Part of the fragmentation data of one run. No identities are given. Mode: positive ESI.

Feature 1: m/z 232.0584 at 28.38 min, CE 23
56.6592 / 141
59.1376 / 176
62.3020 / 150
79.3288 / 148
81.8235 / 137
88.1167 / 166
193.6643 / 130
194.8825 / 156
196.4475 / 140
228.4736 / 144
232.0578 / 999

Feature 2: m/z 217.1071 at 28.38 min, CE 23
64.0377 / 171
103.0747 / 196
107.9759 / 166
115.9791 / 151
153.9294 / 157
155.0700 / 295
217.1075 / 999

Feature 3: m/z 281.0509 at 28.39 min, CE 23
57.3495 / 641
61.6997 / 546
64.4540 / 627
102.5675 / 575
106.3431 / 607
158.3535 / 613
218.4003 / 690
281.0518 / 999

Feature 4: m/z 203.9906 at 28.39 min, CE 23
51.9303 / 117
70.0164 / 128
71.0844 / 120
88.9706 / 118
203.9908 / 999

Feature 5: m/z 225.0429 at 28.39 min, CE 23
201.7776 / 480
202.0889 / 825
225.0423 / 999

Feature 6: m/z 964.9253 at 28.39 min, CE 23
190.0796 / 991
267.9353 / 932
542.8504 / 999
821.2982 / 990

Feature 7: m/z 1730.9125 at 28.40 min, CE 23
156.8626 / 794
231.2772 / 675
326.6122 / 935
336.2462 / 781
345.5210 / 826
346.5683 / 669
348.4698 / 739
369.6498 / 803
379.5122 / 711
381.2070 / 730
577.8424 / 707
594.1404 / 999
1037.1058 / 817
1082.9454 / 868
1443.8032 / 847

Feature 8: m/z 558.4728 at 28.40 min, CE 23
93.3321 / 751
94.3300 / 842
137.3649 / 964
219.5685 / 992
240.4945 / 950
336.6383 / 862
345.1066 / 963
384.9829 / 999
554.1542 / 960

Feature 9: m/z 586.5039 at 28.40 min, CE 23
187.0251 / 852
223.0988 / 940
308.0459 / 999
332.8296 / 915
555.9626 / 956
576.6527 / 971

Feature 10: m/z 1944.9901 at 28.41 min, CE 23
158.6478 / 704
160.2083 / 771
199.4769 / 999
206.4250 / 758
220.0000 / 813
446.7778 / 744
481.2848 / 862
962.3819 / 811
988.2938 / 839
992.7235 / 834

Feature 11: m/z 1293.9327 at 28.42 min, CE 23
139.9446 / 699
227.8589 / 813
382.4582 / 838
458.1237 / 800
602.9359 / 932
637.6580 / 999
782.3645 / 813
1169.6238 / 979
1182.7706 / 828

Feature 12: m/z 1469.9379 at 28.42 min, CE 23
160.9320 / 999
234.0280 / 975
235.2808 / 893
314.7509 / 852
339.8568 / 912
633.0161 / 952

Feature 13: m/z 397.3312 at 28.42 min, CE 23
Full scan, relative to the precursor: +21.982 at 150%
81.0695 / 427
88.9783 / 529
102.9913 / 422
143.0989 / 429
157.8225 / 420
397.3309 / 999

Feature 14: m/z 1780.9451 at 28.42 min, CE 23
174.9195 / 756
232.4445 / 999
289.9234 / 754
322.6172 / 842
587.2202 / 757
737.5909 / 784
747.6076 / 909
824.4227 / 961
948.6212 / 851
1151.2507 / 779
1306.7827 / 905

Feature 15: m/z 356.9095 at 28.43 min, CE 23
92.0511 / 586
182.7911 / 494
202.0889 / 999
214.2424 / 546

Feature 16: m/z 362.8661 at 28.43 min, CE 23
59.0075 / 588
69.9312 / 568
80.8792 / 575
118.0407 / 548
120.8474 / 583
198.0195 / 627
233.0544 / 999

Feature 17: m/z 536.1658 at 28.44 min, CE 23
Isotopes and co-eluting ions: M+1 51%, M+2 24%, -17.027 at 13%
73.9142 / 226
109.9340 / 261
149.0732 / 249
167.0560 / 264
170.1072 / 257
201.0684 / 261
281.0512 / 371
282.1522 / 235
299.0623 / 999
415.0362 / 697
426.1829 / 228
481.9073 / 257
503.1073 / 536
519.8823 / 246

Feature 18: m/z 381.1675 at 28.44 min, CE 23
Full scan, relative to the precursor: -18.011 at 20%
64.9371 / 81
66.9433 / 70
84.9351 / 86
104.0480 / 77
155.8146 / 70
179.1877 / 76
202.0889 / 127
233.1080 / 76
312.3079 / 80
381.1670 / 999

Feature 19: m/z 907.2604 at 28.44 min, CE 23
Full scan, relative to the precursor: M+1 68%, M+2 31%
185.9655 / 743
211.9849 / 720
264.8289 / 723
283.8498 / 715
323.1034 / 736
429.0901 / 999
675.0018 / 776
738.4002 / 933

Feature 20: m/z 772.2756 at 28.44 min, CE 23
80.9479 / 608
86.9557 / 596
152.8882 / 465
169.8427 / 460
202.0888 / 999
206.9854 / 500
474.7961 / 511
521.8297 / 616

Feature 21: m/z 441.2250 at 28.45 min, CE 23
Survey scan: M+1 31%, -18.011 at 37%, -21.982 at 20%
70.0486 / 51
88.0144 / 70
441.2244 / 999

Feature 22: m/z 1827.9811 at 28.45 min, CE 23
180.1164 / 889
186.2209 / 721
213.5307 / 809
264.1214 / 694
270.0546 / 830
348.3369 / 780
388.1367 / 860
406.7612 / 720
508.9026 / 784
654.5721 / 999
1218.5254 / 764
1347.7924 / 869
1638.5964 / 870

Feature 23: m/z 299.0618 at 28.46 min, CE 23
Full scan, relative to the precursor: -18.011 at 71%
71.8777 / 590
108.1231 / 625
143.8121 / 707
237.2744 / 614
299.0611 / 999

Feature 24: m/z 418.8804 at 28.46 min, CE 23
76.0638 / 999
152.9586 / 800
235.9147 / 888
310.2219 / 861
334.7302 / 881

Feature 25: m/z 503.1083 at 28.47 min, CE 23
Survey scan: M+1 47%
54.0251 / 185
70.0845 / 189
71.9564 / 220
114.1350 / 203
149.0449 / 279
237.1124 / 207
242.8408 / 209
267.0599 / 196
281.0507 / 365
299.0620 / 999
415.0362 / 637
503.1089 / 296

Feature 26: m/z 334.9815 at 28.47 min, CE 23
51.7189 / 842
55.8070 / 886
63.1179 / 900
67.3728 / 880
74.3229 / 869
85.7331 / 954
93.3283 / 978
95.5346 / 877
114.5509 / 999
128.5309 / 860
151.0943 / 932
319.3734 / 882

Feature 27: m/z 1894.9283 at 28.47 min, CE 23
154.3699 / 822
227.3561 / 948
258.2226 / 822
273.1593 / 874
448.8188 / 980
1019.8257 / 999
1379.2394 / 954

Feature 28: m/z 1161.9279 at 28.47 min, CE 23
165.8522 / 519
202.0887 / 999
206.8028 / 465
214.1638 / 498
219.9099 / 503
335.9792 / 525
520.1830 / 583

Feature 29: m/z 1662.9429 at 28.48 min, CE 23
184.2924 / 919
186.0201 / 905
199.8592 / 861
207.7667 / 802
220.1646 / 958
230.4491 / 913
323.4659 / 902
476.3573 / 870
489.6973 / 817
496.7464 / 765
602.2646 / 990
625.0805 / 866
675.8118 / 845
841.8430 / 860
1097.8357 / 850
1290.1205 / 999

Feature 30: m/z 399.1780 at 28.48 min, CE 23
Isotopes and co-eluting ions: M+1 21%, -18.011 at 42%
90.9042 / 21
103.0390 / 21
153.9421 / 23
163.0762 / 22
167.9495 / 20
179.1849 / 21
184.9615 / 20
327.2403 / 28
399.1776 / 999

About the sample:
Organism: Homo sapiens
MS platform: Thermo Orbitrap Exploris 240
Treatment: HCMV infection (TB40/E-GFP)
Strain: HFF-hTERT fibroblasts
Material: cultured fibroblast cells
Time: 24 hours post infection
Sample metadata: sample source: Primary human fibroblast cells (HFF); chromatography: Reversed phase; Phenomenex Kinetex C18 (100 x 2.1mm,2.6um)
Project: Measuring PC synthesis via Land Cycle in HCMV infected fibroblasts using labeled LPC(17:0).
